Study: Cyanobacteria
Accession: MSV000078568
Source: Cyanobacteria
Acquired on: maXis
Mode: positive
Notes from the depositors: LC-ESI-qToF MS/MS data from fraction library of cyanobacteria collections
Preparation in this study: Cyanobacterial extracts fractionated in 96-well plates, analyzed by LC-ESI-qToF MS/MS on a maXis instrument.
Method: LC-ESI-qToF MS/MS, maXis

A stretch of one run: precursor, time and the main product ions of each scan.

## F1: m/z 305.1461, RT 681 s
130.0522 Th, 610 | 146.9834 Th, 493 | 258.2944 Th, 753 | 285.3156 Th, 675 | 303.2487 Th, 610 | 303.2896 Th, 974 | 303.3411 Th, 1000

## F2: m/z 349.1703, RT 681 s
152.1763 Th, 389 | 160.2014 Th, 416 | 312.3074 Th, 327 | 347.3126 Th, 336 | 347.3798 Th, 318 | 347.4276 Th, 1000

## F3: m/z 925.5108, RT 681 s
227.0610 Th, 895 | 266.0969 Th, 370 | 278.2882 Th, 227 | 295.0817 Th, 218 | 363.0991 Th, 349 | 380.1012 Th, 294 | 384.3030 Th, 231 | 467.4534 Th, 277 | 494.8069 Th, 756 | 495.8098 Th, 592 | 503.4882 Th, 332 | 505.4957 Th, 302 | 522.8501 Th, 277 | 574.4957 Th, 294 | 627.5303 Th, 260 | 643.7761 Th, 252 | 710.8934 Th, 235 | 745.7678 Th, 248 | 762.3579 Th, 231 | 833.9778 Th, 365 | 835.9643 Th, 239 | 878.9932 Th, 248 | 920.9922 Th, 248 | 922.0109 Th, 748 | 922.3291 Th, 223 | 922.4432 Th, 235 | 923.0455 Th, 1000 | 923.9596 Th, 357

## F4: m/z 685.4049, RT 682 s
98.1084 Th, 103 | 164.1561 Th, 101 | 195.1889 Th, 107 | 229.2532 Th, 84 | 244.3035 Th, 113 | 245.2191 Th, 88 | 246.2239 Th, 96 | 263.3062 Th, 92 | 267.1250 Th, 147 | 317.2945 Th, 103 | 333.3062 Th, 96 | 357.3813 Th, 99 | 363.4338 Th, 101 | 371.3494 Th, 98 | 389.4400 Th, 96 | 416.4852 Th, 84 | 519.6235 Th, 119 | 597.5981 Th, 90 | 613.6404 Th, 115 | 621.7667 Th, 162 | 637.9154 Th, 86 | 643.2156 Th, 94 | 651.4508 Th, 94 | 675.7566 Th, 90 | 682.8641 Th, 86 | 683.6628 Th, 134 | 683.7623 Th, 1000 | 683.8640 Th, 126

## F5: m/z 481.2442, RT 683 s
149.0979 Th, 168 | 244.0579 Th, 197 | 267.2748 Th, 180 | 298.1674 Th, 197 | 302.3031 Th, 168 | 343.3147 Th, 230 | 371.3413 Th, 164 | 379.3359 Th, 189 | 399.3884 Th, 180 | 414.4647 Th, 197 | 433.4863 Th, 160 | 438.4533 Th, 176 | 438.6814 Th, 225 | 441.5126 Th, 1000 | 442.5053 Th, 164 | 444.4635 Th, 180 | 454.7668 Th, 184 | 464.7589 Th, 197 | 473.1823 Th, 230 | 474.5256 Th, 193 | 478.7673 Th, 189 | 479.0026 Th, 176 | 479.4849 Th, 258

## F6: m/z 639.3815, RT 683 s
174.1670 Th, 506 | 216.2622 Th, 590 | 230.1946 Th, 506 | 235.2416 Th, 518 | 236.2472 Th, 530 | 243.7967 Th, 579 | 252.2390 Th, 615 | 261.2526 Th, 506 | 266.0903 Th, 795 | 296.0949 Th, 711 | 301.3589 Th, 554 | 302.3258 Th, 651 | 311.3373 Th, 639 | 363.1025 Th, 530 | 366.2607 Th, 518 | 371.3413 Th, 567 | 517.5974 Th, 506 | 569.5797 Th, 530 | 570.6029 Th, 1000 | 573.7308 Th, 518 | 591.5848 Th, 735 | 601.7213 Th, 567 | 635.7856 Th, 639 | 635.8278 Th, 639 | 636.9255 Th, 542 | 637.6962 Th, 542 | 637.7313 Th, 699 | 637.7913 Th, 795

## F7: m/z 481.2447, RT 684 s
165.1727 Th, 246 | 175.1140 Th, 188 | 179.2049 Th, 220 | 188.1914 Th, 241 | 209.1954 Th, 246 | 219.1670 Th, 225 | 223.2260 Th, 257 | 251.2376 Th, 194 | 267.2812 Th, 230 | 331.3248 Th, 220 | 344.3905 Th, 194 | 349.3734 Th, 251 | 393.3112 Th, 283 | 413.4560 Th, 204 | 421.4194 Th, 199 | 440.5230 Th, 288 | 441.5099 Th, 1000 | 442.5205 Th, 330 | 443.5424 Th, 194 | 462.7225 Th, 241 | 466.6575 Th, 283 | 478.5233 Th, 335 | 478.7369 Th, 235 | 479.4767 Th, 366

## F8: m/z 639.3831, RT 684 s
119.0881 Th, 424 | 122.1554 Th, 576 | 159.0470 Th, 434 | 167.1074 Th, 424 | 172.2101 Th, 606 | 181.1555 Th, 444 | 214.7571 Th, 434 | 224.2205 Th, 414 | 227.0611 Th, 697 | 245.2191 Th, 454 | 255.1654 Th, 535 | 259.2743 Th, 444 | 292.2503 Th, 465 | 319.3828 Th, 525 | 345.4071 Th, 525 | 475.5320 Th, 424 | 485.5467 Th, 414 | 500.1520 Th, 465 | 511.5507 Th, 424 | 524.1939 Th, 636 | 567.6123 Th, 596 | 569.5826 Th, 1000 | 570.5944 Th, 788 | 571.5889 Th, 434 | 631.5261 Th, 434 | 636.7783 Th, 535 | 637.2267 Th, 424 | 637.7354 Th, 636

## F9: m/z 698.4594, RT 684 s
151.1540 Th, 160 | 220.2410 Th, 160 | 227.0614 Th, 1000 | 227.1032 Th, 163 | 253.2959 Th, 184 | 271.1222 Th, 188 | 283.2146 Th, 163 | 300.1919 Th, 160 | 309.3488 Th, 184 | 380.1038 Th, 156 | 431.1222 Th, 462 | 442.5138 Th, 219 | 452.7355 Th, 156 | 455.5268 Th, 208 | 485.4370 Th, 167 | 499.1422 Th, 181 | 499.5689 Th, 167 | 500.1520 Th, 156 | 547.6490 Th, 160 | 547.7422 Th, 177 | 567.1627 Th, 431 | 669.7929 Th, 181 | 680.7893 Th, 194 | 691.3804 Th, 226 | 695.1647 Th, 184 | 695.7923 Th, 233 | 696.3386 Th, 167 | 696.7990 Th, 188

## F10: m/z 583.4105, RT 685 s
147.1234 Th, 301 | 159.0445 Th, 353 | 176.2037 Th, 353 | 181.1797 Th, 257 | 203.2184 Th, 269 | 212.2586 Th, 295 | 291.3017 Th, 378 | 298.3633 Th, 288 | 311.1160 Th, 276 | 344.4275 Th, 295 | 363.0965 Th, 295 | 380.1015 Th, 295 | 431.1188 Th, 468 | 448.1201 Th, 333 | 449.1468 Th, 321 | 471.5641 Th, 321 | 497.4430 Th, 391 | 499.5023 Th, 288 | 521.8041 Th, 269 | 536.8717 Th, 327 | 541.6359 Th, 327 | 551.5786 Th, 327 | 565.7028 Th, 263 | 569.6631 Th, 288 | 580.6817 Th, 500 | 580.9169 Th, 724 | 581.6163 Th, 321 | 581.6510 Th, 1000

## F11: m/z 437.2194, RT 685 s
149.0930 Th, 485 | 169.1906 Th, 516 | 184.9841 Th, 402 | 217.2088 Th, 361 | 229.1749 Th, 381 | 306.3800 Th, 392 | 311.3162 Th, 443 | 321.0201 Th, 485 | 333.3099 Th, 381 | 347.4117 Th, 423 | 350.3639 Th, 505 | 371.3358 Th, 948 | 381.1137 Th, 485 | 434.4941 Th, 753 | 435.4304 Th, 1000 | 435.5016 Th, 423 | 435.7023 Th, 361

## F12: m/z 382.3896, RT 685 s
159.1977 Th, 818 | 164.9963 Th, 746 | 173.1649 Th, 927 | 244.0641 Th, 1000 | 245.2223 Th, 800 | 315.2483 Th, 691 | 317.2378 Th, 673 | 321.3176 Th, 636 | 323.3287 Th, 673 | 323.3763 Th, 655 | 328.3712 Th, 709 | 337.4001 Th, 673 | 342.3857 Th, 655 | 380.3769 Th, 800 | 382.3933 Th, 818

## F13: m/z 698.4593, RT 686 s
136.1773 Th, 195 | 151.1883 Th, 174 | 159.0408 Th, 302 | 161.2108 Th, 154 | 227.0595 Th, 1000 | 232.1710 Th, 171 | 238.2586 Th, 201 | 268.3237 Th, 158 | 280.2677 Th, 178 | 283.2449 Th, 151 | 325.3301 Th, 178 | 345.3406 Th, 151 | 363.0951 Th, 544 | 371.3374 Th, 151 | 373.4540 Th, 258 | 376.4645 Th, 154 | 403.4787 Th, 168 | 431.1226 Th, 235 | 439.3558 Th, 151 | 493.3860 Th, 164 | 499.1326 Th, 319 | 567.1717 Th, 242 | 625.7565 Th, 188 | 626.6233 Th, 154 | 666.6644 Th, 171 | 676.4866 Th, 161 | 681.8663 Th, 154 | 696.8165 Th, 309

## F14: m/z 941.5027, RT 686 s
121.1454 Th, 98 | 227.0587 Th, 120 | 408.3074 Th, 94 | 431.1280 Th, 164 | 494.8067 Th, 531 | 495.8059 Th, 209 | 504.4858 Th, 122 | 522.8491 Th, 1000 | 523.8524 Th, 457 | 523.9496 Th, 110 | 524.8525 Th, 312 | 538.1871 Th, 94 | 613.5342 Th, 108 | 631.5390 Th, 103 | 639.5649 Th, 164 | 640.5529 Th, 94 | 699.6166 Th, 506 | 700.6273 Th, 154 | 701.6356 Th, 99 | 742.2312 Th, 164 | 777.8145 Th, 98 | 792.8373 Th, 99 | 816.9582 Th, 99 | 923.9794 Th, 113 | 938.0248 Th, 129 | 939.1408 Th, 106 | 939.2797 Th, 127 | 939.5604 Th, 106

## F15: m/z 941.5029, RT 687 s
186.9185 Th, 99 | 207.2005 Th, 103 | 227.0615 Th, 239 | 313.1491 Th, 103 | 345.3743 Th, 105 | 431.1253 Th, 226 | 494.8028 Th, 279 | 495.8002 Th, 171 | 499.1352 Th, 114 | 514.4883 Th, 210 | 522.8520 Th, 1000 | 523.8527 Th, 206 | 524.8539 Th, 125 | 537.4878 Th, 147 | 542.4167 Th, 116 | 564.0710 Th, 120 | 567.1649 Th, 164 | 591.5546 Th, 114 | 615.7090 Th, 101 | 638.5548 Th, 130 | 639.5578 Th, 116 | 640.5534 Th, 138 | 699.6147 Th, 509 | 700.6206 Th, 278 | 743.8346 Th, 99 | 771.2170 Th, 134 | 909.9686 Th, 112 | 924.0056 Th, 134

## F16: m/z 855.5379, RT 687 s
133.1535 Th, 221 | 168.1862 Th, 230 | 179.0773 Th, 230 | 225.2324 Th, 225 | 227.0638 Th, 1000 | 252.2929 Th, 284 | 306.2584 Th, 216 | 306.3315 Th, 221 | 359.3602 Th, 243 | 421.4771 Th, 212 | 454.0840 Th, 207 | 494.8139 Th, 203 | 499.1247 Th, 207 | 515.1460 Th, 329 | 522.8418 Th, 212 | 523.9075 Th, 216 | 528.1260 Th, 225 | 581.7380 Th, 221 | 613.4587 Th, 216 | 631.6201 Th, 473 | 743.8120 Th, 293 | 743.8780 Th, 212 | 753.9398 Th, 320 | 756.0018 Th, 207 | 771.3995 Th, 207 | 852.0312 Th, 306 | 852.4763 Th, 342 | 853.9908 Th, 261

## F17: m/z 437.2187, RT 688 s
93.1161 Th, 557 | 146.1834 Th, 432 | 184.9759 Th, 852 | 188.1534 Th, 454 | 217.2087 Th, 659 | 233.0943 Th, 398 | 239.2708 Th, 716 | 251.1811 Th, 500 | 253.0017 Th, 488 | 279.3056 Th, 398 | 299.2411 Th, 648 | 300.2336 Th, 579 | 301.3198 Th, 477 | 305.1202 Th, 579 | 306.1016 Th, 500 | 315.3087 Th, 477 | 316.2072 Th, 511 | 368.4395 Th, 488 | 371.3350 Th, 432 | 394.4138 Th, 398 | 396.2147 Th, 398 | 434.4073 Th, 477 | 434.4886 Th, 670 | 435.4286 Th, 318 | 435.4974 Th, 1000

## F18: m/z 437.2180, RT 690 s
121.0273 Th, 303 | 128.1728 Th, 264 | 149.0981 Th, 310 | 153.1431 Th, 290 | 191.2379 Th, 290 | 204.1904 Th, 290 | 223.1282 Th, 258 | 224.1434 Th, 284 | 240.8624 Th, 329 | 251.1687 Th, 290 | 301.1157 Th, 252 | 307.3220 Th, 232 | 315.3230 Th, 239 | 321.0263 Th, 374 | 321.2967 Th, 245 | 322.0071 Th, 252 | 354.2878 Th, 290 | 368.2716 Th, 342 | 371.3462 Th, 497 | 372.3436 Th, 258 | 377.4661 Th, 374 | 399.4309 Th, 310 | 434.4965 Th, 1000 | 435.4076 Th, 226 | 435.5098 Th, 832

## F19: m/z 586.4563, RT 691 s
108.1406 Th, 306 | 122.1584 Th, 387 | 170.1737 Th, 239 | 194.2199 Th, 373 | 219.0320 Th, 287 | 227.0628 Th, 464 | 233.2252 Th, 230 | 235.2470 Th, 311 | 245.2291 Th, 239 | 289.0676 Th, 287 | 313.0826 Th, 239 | 348.4260 Th, 258 | 379.1738 Th, 230 | 455.5109 Th, 249 | 484.5745 Th, 268 | 499.4722 Th, 235 | 499.5995 Th, 239 | 513.6747 Th, 230 | 547.6083 Th, 239 | 551.5938 Th, 383 | 582.6927 Th, 287 | 583.6551 Th, 694 | 583.7085 Th, 1000 | 583.9166 Th, 349 | 584.6479 Th, 708 | 584.6831 Th, 368 | 584.7365 Th, 598 | 584.8195 Th, 273

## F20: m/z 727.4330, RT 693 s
173.0891 Th, 580 | 178.1860 Th, 642 | 203.1732 Th, 679 | 219.2144 Th, 605 | 223.2025 Th, 605 | 258.2499 Th, 605 | 259.2009 Th, 691 | 266.0625 Th, 691 | 330.2897 Th, 605 | 345.4076 Th, 703 | 363.0982 Th, 741 | 389.4561 Th, 716 | 422.1190 Th, 592 | 427.4238 Th, 642 | 432.5282 Th, 679 | 439.4254 Th, 1000 | 457.0650 Th, 963 | 462.7274 Th, 605 | 583.6409 Th, 617 | 652.8242 Th, 716 | 654.7481 Th, 691 | 664.7595 Th, 667 | 685.7736 Th, 629 | 686.7754 Th, 642 | 688.7928 Th, 790 | 723.8318 Th, 703 | 725.7473 Th, 988 | 725.9249 Th, 629

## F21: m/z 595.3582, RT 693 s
138.1357 Th, 392 | 138.1685 Th, 267 | 147.1501 Th, 273 | 172.1476 Th, 250 | 176.1220 Th, 301 | 227.0608 Th, 699 | 237.2214 Th, 278 | 241.2301 Th, 324 | 243.1974 Th, 284 | 275.2451 Th, 290 | 329.3931 Th, 261 | 331.3325 Th, 261 | 363.0996 Th, 472 | 425.5163 Th, 324 | 436.4094 Th, 256 | 492.5798 Th, 256 | 509.5124 Th, 352 | 516.6788 Th, 301 | 525.5372 Th, 1000 | 526.5500 Th, 523 | 548.5398 Th, 261 | 553.6569 Th, 256 | 559.5226 Th, 256 | 592.7437 Th, 273 | 593.6088 Th, 307 | 593.6595 Th, 511 | 593.6980 Th, 295 | 593.7676 Th, 352

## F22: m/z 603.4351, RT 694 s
108.1329 Th, 338 | 130.0512 Th, 199 | 136.1774 Th, 208 | 150.9902 Th, 221 | 157.1599 Th, 216 | 183.1627 Th, 307 | 235.2424 Th, 208 | 244.2820 Th, 212 | 284.2410 Th, 203 | 291.3345 Th, 290 | 319.3121 Th, 229 | 321.3250 Th, 203 | 337.4186 Th, 208 | 363.4359 Th, 203 | 402.1392 Th, 286 | 431.1201 Th, 364 | 449.5058 Th, 229 | 470.1556 Th, 355 | 470.2427 Th, 242 | 479.5695 Th, 216 | 568.8420 Th, 255 | 596.2039 Th, 216 | 599.6141 Th, 203 | 599.7896 Th, 273 | 600.7679 Th, 299 | 600.8528 Th, 242 | 601.6514 Th, 238 | 601.7541 Th, 1000

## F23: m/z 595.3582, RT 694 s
148.1467 Th, 276 | 159.0386 Th, 539 | 184.9749 Th, 323 | 188.1179 Th, 258 | 227.0642 Th, 479 | 249.2635 Th, 281 | 257.0740 Th, 240 | 259.2385 Th, 288 | 287.2898 Th, 263 | 295.0874 Th, 683 | 318.3666 Th, 258 | 355.3900 Th, 252 | 399.4785 Th, 246 | 427.1275 Th, 317 | 458.2207 Th, 270 | 464.7421 Th, 611 | 510.5028 Th, 258 | 516.7557 Th, 276 | 525.5380 Th, 1000 | 528.6522 Th, 258 | 529.7238 Th, 294 | 534.8216 Th, 263 | 547.6776 Th, 252 | 548.8475 Th, 240 | 574.8972 Th, 317 | 591.7531 Th, 270 | 593.7725 Th, 263

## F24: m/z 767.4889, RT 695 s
146.1906 Th, 119 | 150.1963 Th, 112 | 159.0407 Th, 170 | 227.0610 Th, 1000 | 234.2719 Th, 112 | 237.2582 Th, 132 | 242.2236 Th, 106 | 363.0976 Th, 161 | 392.4672 Th, 126 | 403.4591 Th, 123 | 431.1234 Th, 167 | 439.4295 Th, 112 | 463.5340 Th, 222 | 464.5378 Th, 106 | 494.8067 Th, 119 | 499.1403 Th, 132 | 543.5308 Th, 469 | 567.1652 Th, 126 | 592.7267 Th, 123 | 620.7576 Th, 110 | 655.7064 Th, 311 | 656.7111 Th, 282 | 709.1014 Th, 128 | 720.8701 Th, 176 | 739.8495 Th, 106 | 764.8975 Th, 126 | 765.8867 Th, 216 | 765.9259 Th, 132

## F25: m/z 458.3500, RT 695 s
159.0346 Th, 311 | 184.9533 Th, 331 | 184.9776 Th, 277 | 189.1842 Th, 351 | 273.2473 Th, 318 | 289.2230 Th, 243 | 333.2630 Th, 236 | 343.2761 Th, 365 | 357.4382 Th, 318 | 393.3963 Th, 797 | 412.5045 Th, 216 | 413.4848 Th, 284 | 414.4639 Th, 263 | 415.3976 Th, 311 | 416.4897 Th, 243 | 418.1977 Th, 277 | 441.5059 Th, 284 | 455.4509 Th, 291 | 455.4987 Th, 588 | 455.5337 Th, 1000 | 456.5263 Th, 771 | 456.6752 Th, 419

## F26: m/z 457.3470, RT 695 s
159.0549 Th, 62 | 227.0649 Th, 124 | 232.2382 Th, 67 | 271.2080 Th, 57 | 283.3091 Th, 59 | 303.1903 Th, 60 | 315.3144 Th, 67 | 352.8132 Th, 74 | 365.4466 Th, 68 | 393.3990 Th, 137 | 411.3750 Th, 64 | 420.0320 Th, 58 | 436.5096 Th, 58 | 449.4978 Th, 67 | 451.4244 Th, 62 | 452.7404 Th, 172 | 453.4464 Th, 144 | 453.4908 Th, 63 | 453.6922 Th, 58 | 453.7433 Th, 137 | 454.7491 Th, 84 | 454.9905 Th, 63 | 455.3919 Th, 59 | 455.4347 Th, 78 | 455.5318 Th, 1000

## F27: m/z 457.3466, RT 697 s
130.0482 Th, 100 | 173.1629 Th, 98 | 179.1763 Th, 91 | 181.1697 Th, 107 | 185.0675 Th, 96 | 221.2357 Th, 96 | 253.0214 Th, 94 | 266.0718 Th, 107 | 268.7978 Th, 100 | 288.1111 Th, 94 | 315.3171 Th, 135 | 352.2494 Th, 98 | 371.3886 Th, 89 | 388.4522 Th, 111 | 389.4101 Th, 118 | 393.4017 Th, 181 | 393.4707 Th, 102 | 395.4792 Th, 96 | 412.4941 Th, 100 | 413.4761 Th, 272 | 415.4105 Th, 190 | 415.4880 Th, 91 | 425.4805 Th, 115 | 442.5326 Th, 100 | 450.3220 Th, 94 | 454.4374 Th, 87 | 454.7526 Th, 174 | 455.5326 Th, 1000

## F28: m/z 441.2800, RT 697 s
159.0401 Th, 261 | 163.1610 Th, 336 | 226.1661 Th, 269 | 227.0591 Th, 321 | 239.2653 Th, 418 | 255.1919 Th, 373 | 274.2296 Th, 321 | 313.2944 Th, 306 | 315.0410 Th, 485 | 315.3122 Th, 657 | 341.3564 Th, 276 | 371.3368 Th, 202 | 371.3494 Th, 403 | 377.4322 Th, 284 | 416.3853 Th, 261 | 438.4550 Th, 477 | 438.6716 Th, 291 | 438.7214 Th, 552 | 439.4571 Th, 590 | 439.4924 Th, 1000 | 439.7248 Th, 351

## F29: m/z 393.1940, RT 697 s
121.0429 Th, 227 | 123.9999 Th, 270 | 149.0960 Th, 736 | 159.0387 Th, 429 | 159.0576 Th, 258 | 182.1839 Th, 276 | 221.2297 Th, 282 | 227.0643 Th, 1000 | 258.2018 Th, 215 | 323.3703 Th, 215 | 325.2194 Th, 215 | 327.1147 Th, 344 | 349.3413 Th, 239 | 387.4250 Th, 227 | 390.4101 Th, 288 | 391.0893 Th, 227 | 391.3427 Th, 429 | 391.3760 Th, 521 | 391.4620 Th, 245

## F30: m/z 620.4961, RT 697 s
121.1152 Th, 147 | 151.1497 Th, 166 | 177.2020 Th, 169 | 181.1723 Th, 166 | 185.2002 Th, 160 | 187.1505 Th, 208 | 207.1987 Th, 1000 | 227.0681 Th, 160 | 278.3159 Th, 144 | 279.3230 Th, 141 | 291.3266 Th, 141 | 292.3317 Th, 262 | 293.3518 Th, 201 | 347.4055 Th, 173 | 429.3944 Th, 144 | 483.5636 Th, 147 | 573.6243 Th, 252 | 574.6984 Th, 169 | 576.5610 Th, 150 | 617.6852 Th, 211 | 617.7228 Th, 243 | 617.7666 Th, 476 | 617.9009 Th, 150 | 618.3068 Th, 144 | 618.6899 Th, 204 | 618.7863 Th, 412 | 618.8154 Th, 355 | 618.9440 Th, 147
